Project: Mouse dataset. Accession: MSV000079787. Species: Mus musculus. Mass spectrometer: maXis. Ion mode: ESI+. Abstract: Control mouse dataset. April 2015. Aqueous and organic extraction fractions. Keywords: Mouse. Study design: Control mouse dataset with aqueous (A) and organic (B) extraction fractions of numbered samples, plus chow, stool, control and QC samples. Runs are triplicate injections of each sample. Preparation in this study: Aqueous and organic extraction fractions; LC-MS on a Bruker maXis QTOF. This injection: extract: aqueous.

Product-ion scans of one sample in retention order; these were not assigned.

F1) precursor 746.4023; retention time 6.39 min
strong (>30%): 120.077 129.100 136.072 159.088 175.121 185.132 518.293 591.296 631.372 746.398

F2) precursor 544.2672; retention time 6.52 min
strong (>30%): 544.266
medium (5-30%): 502.234 508.246 509.253 518.204 526.250 527.252 538.251 541.261 542.245

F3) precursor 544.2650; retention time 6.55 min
strong (>30%): 544.267
medium (5-30%): 340.274 502.230 508.251 518.202 526.257 527.252 538.252 541.251 542.247

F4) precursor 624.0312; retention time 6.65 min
strong (>30%): 622.028
medium (5-30%): 477.990 540.004
weak (<5%): 393.972 413.974 455.988 475.994 541.006 558.015 624.032

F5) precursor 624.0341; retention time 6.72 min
strong (>30%): 622.029
medium (5-30%): 540.005
weak (<5%): 393.970 455.986 475.992 477.989 558.016 624.032

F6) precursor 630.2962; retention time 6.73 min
strong (>30%): 538.251
medium (5-30%): 136.073 290.219 459.347 520.235 539.253 540.263 556.266 557.263 558.257

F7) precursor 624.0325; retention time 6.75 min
strong (>30%): 622.029
medium (5-30%): 477.989 540.006
weak (<5%): 351.959 393.970 413.977 475.992 541.009 558.016 624.031

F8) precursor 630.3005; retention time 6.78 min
strong (>30%): 538.251 539.251 556.260
medium (5-30%): 120.077 226.116 287.011 445.832 540.244 557.270 623.235

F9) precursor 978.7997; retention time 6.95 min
strong (>30%): 110.071 120.080 129.101 136.073 173.126
medium (5-30%): 316.149 421.731 494.242 600.330 711.825

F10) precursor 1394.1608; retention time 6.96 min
strong (>30%): 229.081 244.092 246.110 357.141 470.222
medium (5-30%): 114.051 120.081 488.209 571.272 682.297

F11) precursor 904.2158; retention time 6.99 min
strong (>30%): 120.080 129.100 136.074 159.088 173.133 175.088 185.127 201.122 486.191 622.036

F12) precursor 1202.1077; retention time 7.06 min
strong (>30%): 120.079 242.149 244.091 357.135
medium (5-30%): 136.077 187.146 229.112 245.096 358.128 470.222

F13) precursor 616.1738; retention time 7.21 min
strong (>30%): 557.157 616.175
medium (5-30%): 215.182 229.236 352.361 422.230 498.134 503.171 555.160 558.159

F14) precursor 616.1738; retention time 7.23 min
strong (>30%): 616.174
medium (5-30%): 555.157 556.144 557.159 558.162 559.164 614.170
weak (<5%): 509.804 520.473 568.224

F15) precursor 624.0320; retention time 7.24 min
strong (>30%): 622.029
medium (5-30%): 540.004 558.016
weak (<5%): 393.970 413.975 415.972 455.988 475.991 477.988 624.033

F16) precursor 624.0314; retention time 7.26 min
strong (>30%): 622.029
medium (5-30%): 540.005
weak (<5%): 393.970 413.975 415.973 455.987 475.990 477.988 558.014 624.032

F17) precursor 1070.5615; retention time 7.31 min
strong (>30%): 145.048 217.191 405.352 423.361
medium (5-30%): 129.102 136.074 177.163 189.160 262.118 424.363

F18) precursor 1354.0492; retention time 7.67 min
strong (>30%): 138.056 219.111 324.227 429.270
medium (5-30%): 204.087 211.142 219.134 731.373 1175.521 1175.570

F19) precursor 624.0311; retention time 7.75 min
strong (>30%): 622.029
medium (5-30%): 477.989 540.006 558.015
weak (<5%): 393.969 415.971 475.993 624.030

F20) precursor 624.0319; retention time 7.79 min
strong (>30%): 622.029
medium (5-30%): 540.006
weak (<5%): 393.971 413.975 415.974 455.987 475.994 477.989 558.017 624.033

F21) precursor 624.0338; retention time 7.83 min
strong (>30%): 622.029
medium (5-30%): 540.005
weak (<5%): 393.969 455.988 475.994 477.989 541.007 558.019 624.035

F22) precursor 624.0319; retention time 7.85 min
strong (>30%): 622.029
medium (5-30%): 477.989 540.005 558.016
weak (<5%): 393.970 413.980 455.990 475.996 541.009 624.034

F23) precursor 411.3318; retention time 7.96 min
strong (>30%): 175.118 352.285 411.330
medium (5-30%): 115.086 149.010 158.092 244.075 299.078 341.234 394.300

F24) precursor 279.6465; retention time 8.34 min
strong (>30%): 104.106 112.990 118.919 124.999 136.931 162.944 166.063 181.027 184.074
medium (5-30%): 198.966

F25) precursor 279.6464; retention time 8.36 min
strong (>30%): 112.990 118.918 124.999 136.931 162.945 180.954 181.024 184.072 240.100
medium (5-30%): 104.108

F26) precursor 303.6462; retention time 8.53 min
strong (>30%): 104.106 184.072
medium (5-30%): 105.001 112.990 124.998 154.940 162.947 192.956 210.971 222.008

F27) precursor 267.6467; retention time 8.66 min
strong (>30%): 104.106 112.990 118.919 124.999 136.930 154.941 162.947 180.957 184.072 192.958

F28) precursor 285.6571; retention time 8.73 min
strong (>30%): 112.988 118.918 124.999 136.931 154.940 162.946 180.956 184.073 192.959 210.968

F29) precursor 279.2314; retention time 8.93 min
strong (>30%): 136.930 154.942 162.949 180.958 184.073
medium (5-30%): 95.083 112.990 124.999 192.957 210.969

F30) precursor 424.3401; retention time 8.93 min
strong (>30%): 424.338
medium (5-30%): 133.100 144.103 184.072 245.222 281.171 317.175 335.188 353.198 365.270

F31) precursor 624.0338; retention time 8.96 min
strong (>30%): 622.028
medium (5-30%): 540.005
weak (<5%): 393.969 415.973 455.984 475.994 477.990 558.017 624.036

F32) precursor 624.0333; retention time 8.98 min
strong (>30%): 622.029
medium (5-30%): 477.991 540.006
weak (<5%): 393.971 413.978 455.987 475.995 541.006 558.013 624.033

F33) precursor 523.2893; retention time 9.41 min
strong (>30%): 184.073 341.304
medium (5-30%): 104.106 125.000 185.076 506.359
weak (<5%): 155.011 258.113 342.307 354.299

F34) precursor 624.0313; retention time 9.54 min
strong (>30%): 622.028
medium (5-30%): 540.006 558.012
weak (<5%): 331.953 393.970 413.981 455.988 475.996 477.987 624.031

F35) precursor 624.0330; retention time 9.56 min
strong (>30%): 622.029
medium (5-30%): 540.006 558.014
weak (<5%): 331.953 393.969 415.975 455.987 475.994 477.990 541.004

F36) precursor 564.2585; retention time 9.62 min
strong (>30%): 459.216 477.230 495.239
medium (5-30%): 136.930 210.967 459.718 478.224 534.254 535.242 546.260

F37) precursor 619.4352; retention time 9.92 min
strong (>30%): 477.988 540.005 558.017
medium (5-30%): 331.953 351.960 393.970 415.973 455.984 475.993 619.442

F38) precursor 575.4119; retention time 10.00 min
strong (>30%): 575.408
medium (5-30%): 311.133 318.947 366.267 398.376 454.943 467.032 519.480 533.522 551.166

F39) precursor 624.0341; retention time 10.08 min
strong (>30%): 622.029
medium (5-30%): 540.005
weak (<5%): 393.972 413.976 415.971 455.988 475.994 477.993 558.015 624.032

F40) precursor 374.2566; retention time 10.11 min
strong (>30%): 112.027 131.001 319.195 337.203
medium (5-30%): 95.084 112.990 197.116 223.049 315.158 355.214

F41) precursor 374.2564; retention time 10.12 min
strong (>30%): 131.002 319.193 337.205
medium (5-30%): 105.067 112.025 223.045 291.164 309.173 338.212 355.214

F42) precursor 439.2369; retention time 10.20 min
strong (>30%): 319.195 337.203
medium (5-30%): 112.988 155.007 183.045 313.276 320.197 338.210 339.199 356.218

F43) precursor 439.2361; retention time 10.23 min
strong (>30%): 319.194 337.205
medium (5-30%): 183.041 313.274 320.194 338.208 339.208 343.197 355.216 393.224

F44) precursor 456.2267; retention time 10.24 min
strong (>30%): 319.194 337.205
medium (5-30%): 101.057 166.988 186.916 188.912 320.196 321.197 338.206 355.215

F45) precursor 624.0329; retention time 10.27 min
strong (>30%): 622.029
medium (5-30%): 540.006
weak (<5%): 393.970 413.977 415.970 455.988 475.997 477.990 558.014 624.035

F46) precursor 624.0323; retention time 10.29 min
strong (>30%): 622.029
medium (5-30%): 540.005
weak (<5%): 393.970 455.987 475.993 477.990 541.010 558.017 624.031

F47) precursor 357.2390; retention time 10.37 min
strong (>30%): 317.177 335.188
medium (5-30%): 97.964 286.177 318.183 321.190 332.214 333.212 355.286 357.240

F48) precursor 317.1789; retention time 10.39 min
strong (>30%): 317.178
medium (5-30%): 95.083 97.965 110.975 119.018 140.013 153.019 167.035 204.063 261.125

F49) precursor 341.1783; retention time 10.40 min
strong (>30%): 317.179 335.186 341.179
medium (5-30%): 110.974 168.098 205.054 209.086 218.063 301.198 318.181

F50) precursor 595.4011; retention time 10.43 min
strong (>30%): 317.178 335.189
medium (5-30%): 301.200 318.181 336.193
weak (<5%): 133.030 302.207 319.181 341.179

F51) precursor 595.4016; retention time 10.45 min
strong (>30%): 317.178 335.189
medium (5-30%): 318.180 336.196 341.178
weak (<5%): 301.202 308.055 319.179 323.216 333.254

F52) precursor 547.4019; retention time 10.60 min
strong (>30%): 293.178 311.189
medium (5-30%): 294.181 312.192 329.199 330.204
weak (<5%): 313.187 545.403

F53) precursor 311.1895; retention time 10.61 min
strong (>30%): 293.176 294.183 311.189
medium (5-30%): 110.975 128.982 136.910 153.021 188.996 200.998 295.200

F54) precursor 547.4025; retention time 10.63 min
strong (>30%): 293.178 311.189 329.201
medium (5-30%): 294.181 312.192 330.202
weak (<5%): 295.180 313.190 331.209 545.402

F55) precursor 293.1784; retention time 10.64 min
strong (>30%): 107.086 293.177
medium (5-30%): 109.102 110.975 123.121 135.121 163.104 213.007 219.209 237.110

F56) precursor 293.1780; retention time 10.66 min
strong (>30%): 293.178
medium (5-30%): 125.998 135.117 189.095 213.085 219.210 219.238 237.115 241.108 269.763

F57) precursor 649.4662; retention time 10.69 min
strong (>30%): 321.211 339.219 340.221 395.244 649.472
medium (5-30%): 293.185 322.212 329.197 611.379 647.433

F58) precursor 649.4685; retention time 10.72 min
strong (>30%): 321.209 339.218 649.463
medium (5-30%): 311.190 322.214 329.200 340.224 357.231 395.240 611.367

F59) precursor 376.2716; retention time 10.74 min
strong (>30%): 293.181 311.188 329.200
medium (5-30%): 131.006 207.128 244.148 294.184 312.197 321.210 339.220

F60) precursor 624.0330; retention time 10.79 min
strong (>30%): 622.029
medium (5-30%): 477.988 540.006 558.015
weak (<5%): 367.195 393.973 413.975 415.975 475.996 624.039

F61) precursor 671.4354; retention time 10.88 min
strong (>30%): 367.194
medium (5-30%): 343.193 368.197
weak (<5%): 327.217 351.218 361.203 369.202 385.206 653.452 654.454

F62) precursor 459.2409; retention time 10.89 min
strong (>30%): 319.193 320.201 337.203 367.192
medium (5-30%): 129.071 322.205 333.169 338.205 339.203 368.196

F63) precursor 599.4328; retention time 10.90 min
strong (>30%): 319.194 337.205
medium (5-30%): 320.197 338.208 355.215
weak (<5%): 303.214 321.204 339.208 341.201 356.218

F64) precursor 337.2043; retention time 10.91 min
strong (>30%): 189.003 319.189 337.204
medium (5-30%): 153.023 156.978 166.996 170.992 182.993 187.009 239.055

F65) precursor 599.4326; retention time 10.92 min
strong (>30%): 319.194 337.205
medium (5-30%): 320.197 338.207 355.215
weak (<5%): 321.196 321.225 339.207

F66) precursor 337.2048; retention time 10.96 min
strong (>30%): 153.020 170.995 174.988 189.006 225.040 319.195 337.203
medium (5-30%): 157.016 176.994 181.052

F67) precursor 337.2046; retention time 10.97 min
strong (>30%): 164.996 170.996 319.194 337.204
medium (5-30%): 130.999 153.020 172.992 174.991 184.984 185.010

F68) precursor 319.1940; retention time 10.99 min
strong (>30%): 319.194
medium (5-30%): 109.100 110.976 121.099 123.117 135.113 149.132 189.096 190.051 203.059

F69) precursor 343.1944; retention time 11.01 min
strong (>30%): 319.194 337.204 343.192
medium (5-30%): 110.974 161.134 189.159 231.087 320.198 338.205 339.207

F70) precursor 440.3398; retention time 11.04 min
strong (>30%): 319.194 337.204 338.208
medium (5-30%): 95.085 133.102 175.146 320.194 339.208 341.195 355.215

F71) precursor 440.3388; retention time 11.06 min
strong (>30%): 319.193 320.197 337.204 338.210
medium (5-30%): 121.099 133.100 263.233 321.201 323.181 355.219

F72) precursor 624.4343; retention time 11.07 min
strong (>30%): 343.193 622.028
medium (5-30%): 344.198 361.206 477.989 540.005 558.019
weak (<5%): 393.969 475.992 605.449

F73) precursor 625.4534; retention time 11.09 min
strong (>30%): 343.193 622.029 623.030
medium (5-30%): 303.217 344.196 349.209 361.204 477.990 540.004 541.006

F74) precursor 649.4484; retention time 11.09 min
strong (>30%): 369.208
medium (5-30%): 343.193 349.217 367.195 368.199 370.213 371.209 387.224
weak (<5%): 325.204 325.214

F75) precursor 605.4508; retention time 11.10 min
strong (>30%): 325.210
medium (5-30%): 323.182 324.191 326.214 337.205 341.195 369.213
weak (<5%): 303.221 319.193 327.216

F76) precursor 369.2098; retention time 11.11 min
strong (>30%): 369.210
medium (5-30%): 95.084 181.055 217.054 321.203 323.190 324.192 337.205 340.148 341.191

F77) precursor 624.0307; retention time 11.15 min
strong (>30%): 622.028
medium (5-30%): 540.006
weak (<5%): 343.193 393.968 415.970 455.987 475.992 477.987 558.017 624.032

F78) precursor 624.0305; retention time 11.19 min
strong (>30%): 622.029
medium (5-30%): 477.990 540.006 558.016
weak (<5%): 331.953 393.971 413.976 415.971 455.988 475.995

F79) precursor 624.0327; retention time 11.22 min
strong (>30%): 622.029
medium (5-30%): 477.988 540.006
weak (<5%): 331.953 369.208 393.970 455.987 475.991 558.017 624.030

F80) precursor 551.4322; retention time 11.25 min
strong (>30%): 295.193 313.205 331.216
medium (5-30%): 257.249 295.246 296.198 314.209 315.198 332.224 349.222

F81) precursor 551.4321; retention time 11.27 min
strong (>30%): 295.196 313.204 331.213
medium (5-30%): 239.234 257.248 275.255 296.194 314.163 314.209 332.218

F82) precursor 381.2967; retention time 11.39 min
strong (>30%): 295.196 313.205 331.216
medium (5-30%): 135.113 296.196 314.207 315.231 332.217 342.232 360.250

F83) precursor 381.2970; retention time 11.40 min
strong (>30%): 295.196 313.204 331.216
medium (5-30%): 215.108 279.215 296.202 314.210 332.216 342.238 360.245

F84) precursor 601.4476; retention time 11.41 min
strong (>30%): 345.211
medium (5-30%): 230.132 239.230 301.205 343.189 344.852 346.216 363.220 447.078 502.118

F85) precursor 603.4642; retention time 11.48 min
strong (>30%): 321.209 339.221
medium (5-30%): 322.213 340.222 357.229 358.232
weak (<5%): 123.117 323.216 323.222 337.200

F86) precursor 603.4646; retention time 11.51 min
strong (>30%): 321.210 339.221
medium (5-30%): 322.213 340.222 341.224 357.229 358.235
weak (<5%): 323.210 337.202

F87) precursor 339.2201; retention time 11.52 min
strong (>30%): 321.210 339.221
medium (5-30%): 133.002 140.987 185.006 187.070 189.011 260.084 313.208 322.217

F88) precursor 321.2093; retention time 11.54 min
strong (>30%): 321.210
medium (5-30%): 124.990 135.117 139.111 149.130 163.144 199.067 247.243 265.249 287.152

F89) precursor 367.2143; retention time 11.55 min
strong (>30%): 321.210 339.217
medium (5-30%): 199.059 237.110 321.268 322.217 325.204 340.219 343.205 357.231

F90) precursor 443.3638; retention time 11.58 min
strong (>30%): 321.212 339.220
medium (5-30%): 125.095 240.268 241.164 322.218 323.229 340.224 357.234 386.215

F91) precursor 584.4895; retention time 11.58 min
strong (>30%): 299.138 321.210 339.220
medium (5-30%): 195.168 247.241 300.139 301.147 322.211 340.220 357.231

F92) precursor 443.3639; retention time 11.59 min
strong (>30%): 321.208 322.203 339.218 340.222
medium (5-30%): 109.098 149.129 323.215 340.261 397.277 441.327

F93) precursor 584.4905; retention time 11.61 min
strong (>30%): 299.139 321.212
medium (5-30%): 177.160 265.255 300.144 322.213 339.219 340.220 357.227 506.382

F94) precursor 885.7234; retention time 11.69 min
strong (>30%): 321.211 339.220 603.462
medium (5-30%): 322.207 339.281 340.221 357.226 573.259 604.466 606.468

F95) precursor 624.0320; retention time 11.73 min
strong (>30%): 622.030
medium (5-30%): 477.987 540.006
weak (<5%): 331.954 393.970 415.968 455.992 475.993 558.016 624.031

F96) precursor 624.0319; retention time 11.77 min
strong (>30%): 622.029
medium (5-30%): 477.989 540.005
weak (<5%): 393.971 413.978 455.985 475.992 558.016 624.031

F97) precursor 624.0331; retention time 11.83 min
strong (>30%): 622.030
medium (5-30%): 475.992 477.989 540.006 558.018
weak (<5%): 393.972 413.976 415.973 455.987 624.033

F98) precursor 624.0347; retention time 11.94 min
strong (>30%): 622.029
medium (5-30%): 477.988 540.005 558.017
weak (<5%): 331.951 393.969 415.973 455.986 475.995 624.034

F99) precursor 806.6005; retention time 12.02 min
strong (>30%): 184.074 625.508
medium (5-30%): 146.981 175.150 394.844 413.326 626.527 665.581 715.425 749.506

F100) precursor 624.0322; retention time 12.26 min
strong (>30%): 622.028
medium (5-30%): 540.006
weak (<5%): 331.953 393.970 455.992 475.991 477.989 541.006 558.016 624.031

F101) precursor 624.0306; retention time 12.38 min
strong (>30%): 622.029
medium (5-30%): 477.985 540.005
weak (<5%): 413.973 455.990 558.016 624.034

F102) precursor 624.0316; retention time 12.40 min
strong (>30%): 622.029
medium (5-30%): 477.988 540.007 558.016
weak (<5%): 331.956 393.967 413.975 475.988 541.005 624.032

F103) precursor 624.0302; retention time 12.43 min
strong (>30%): 622.029
medium (5-30%): 477.992 540.004
weak (<5%): 393.973 413.977 455.987 475.992 541.008 558.016 624.032

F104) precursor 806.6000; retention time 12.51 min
strong (>30%): 184.072 603.525 625.515
medium (5-30%): 146.981 604.538 626.528 665.579 667.598 749.508 750.529

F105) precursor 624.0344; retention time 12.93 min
strong (>30%): 622.028
medium (5-30%): 393.970 477.992 540.006 558.018
weak (<5%): 413.978 415.976 455.986 475.994 624.032

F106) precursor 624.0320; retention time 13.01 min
strong (>30%): 622.029
medium (5-30%): 540.006
weak (<5%): 393.970 455.990 475.995 477.990 541.010 558.013 624.035

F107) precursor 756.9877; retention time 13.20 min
strong (>30%): 184.073
medium (5-30%): 185.074 554.953 617.580 618.603 619.593 712.527 756.992
weak (<5%): 104.108 475.300

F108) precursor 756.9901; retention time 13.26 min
strong (>30%): 184.073 756.988
medium (5-30%): 124.998 154.886 197.221 269.870 591.563 616.568 617.577 619.591

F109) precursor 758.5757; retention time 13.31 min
strong (>30%): 184.074
medium (5-30%): 185.083 617.587 619.598 756.497 756.974 758.568
weak (<5%): 448.721 457.162 618.591

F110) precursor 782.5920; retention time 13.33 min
strong (>30%): 184.073
medium (5-30%): 124.999 185.079 641.581
weak (<5%): 128.161 252.235 330.287 456.286 642.592 643.592

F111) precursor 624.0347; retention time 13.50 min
strong (>30%): 622.028
medium (5-30%): 477.988 540.004
weak (<5%): 393.970 455.986 475.991 558.013 624.040

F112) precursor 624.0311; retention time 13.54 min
strong (>30%): 622.027
medium (5-30%): 477.989 540.005 558.016
weak (<5%): 393.971 413.977 455.989 475.989 541.014 624.030

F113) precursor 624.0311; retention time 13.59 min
strong (>30%): 622.028
medium (5-30%): 540.006 558.020
weak (<5%): 393.972 413.980 415.979 455.988 475.990 477.990 624.035

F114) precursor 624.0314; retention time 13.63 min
strong (>30%): 622.029
medium (5-30%): 475.994 540.006
weak (<5%): 331.950 393.973 455.986 457.982 477.987 558.015 624.031

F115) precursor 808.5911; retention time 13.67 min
strong (>30%): 184.072
medium (5-30%): 111.120 119.105 146.981 389.299 466.718 625.495 628.511 764.571 808.588

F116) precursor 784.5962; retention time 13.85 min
strong (>30%): 184.072
medium (5-30%): 107.081 133.108 185.073 344.767 372.920 392.297 641.576 642.577 699.376

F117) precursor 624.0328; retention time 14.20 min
strong (>30%): 622.029
medium (5-30%): 540.008 558.012
weak (<5%): 393.971 413.976 455.983 475.994 477.988 541.002 624.031

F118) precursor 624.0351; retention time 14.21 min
strong (>30%): 622.029
medium (5-30%): 475.992 477.990 540.004 624.029
weak (<5%): 393.974 413.977 455.987 541.007 558.021
